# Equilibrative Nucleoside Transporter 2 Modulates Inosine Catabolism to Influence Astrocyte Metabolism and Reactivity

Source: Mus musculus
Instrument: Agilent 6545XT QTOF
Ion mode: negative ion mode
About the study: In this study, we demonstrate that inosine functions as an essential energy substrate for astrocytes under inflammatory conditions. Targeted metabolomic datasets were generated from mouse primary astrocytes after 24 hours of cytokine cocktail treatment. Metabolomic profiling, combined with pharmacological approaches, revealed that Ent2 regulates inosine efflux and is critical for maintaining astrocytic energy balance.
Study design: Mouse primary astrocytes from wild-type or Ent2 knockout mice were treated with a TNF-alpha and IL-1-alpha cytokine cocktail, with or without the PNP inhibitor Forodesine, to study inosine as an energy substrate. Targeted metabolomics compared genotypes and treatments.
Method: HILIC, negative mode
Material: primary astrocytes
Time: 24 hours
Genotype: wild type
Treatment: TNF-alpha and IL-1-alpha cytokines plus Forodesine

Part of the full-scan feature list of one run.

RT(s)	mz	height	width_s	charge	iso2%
686	147.0	1.1e3	215	-	-
686	79.0	5.4e2	8	-	-
686	525.6	4.3e2	30	-	-
686	281.1	3.8e2	7	-	-
686	252.0	1.1e3	83	-	-
687	416.1	4.1e2	85	-	-
687	259.6	1.2e3	65	-	-
687	417.1	7.7e2	154	-	-
689	120.0	5.5e2	3	-	-
689	233.0	4.1e2	51	-	-
690	477.4	5.4e2	44	-	-
690	434.1	4.0e2	20	-	-
690	463.0	6.8e2	6	-	-
690	281.5	4.6e2	28	-	-
691	426.1	6.5e2	40	-	-
691	469.1	6.4e2	54	-	-
691	467.0	4.4e2	9	-	-
691	338.0	4.2e2	3	-	-
692	301.0	4.5e2	31	-	-
693	435.1	3.5e3	148	1	-
694	79.0	4.8e2	12	-	-
694	372.1	3.8e2	25	-	-
694	463.4	4.8e2	60	-	-
695	468.7	5.1e2	36	-	-
695	484.1	6.8e2	60	-	-
695	189.0	6.7e2	71	-	-
695	426.6	4.2e2	7	-	-
696	303.5	5.4e2	50	-	-
696	208.0	6.5e2	58	-	-
697	120.0	7.3e2	13	-	-
697	516.6	5.8e2	98	-	-
697	462.6	4.0e2	13	-	-
698	478.1	7.5e2	76	-	-
698	163.1	4.0e2	9	-	-
698	489.1	3.7e2	30	-	-
698	525.1	3.7e2	8	-	-
699	164.0	1.9e3	92	-	-
700	463.1	8.1e2	7	-	-
701	489.4	4.8e2	56	-	-
701	469.4	4.3e2	36	-	-
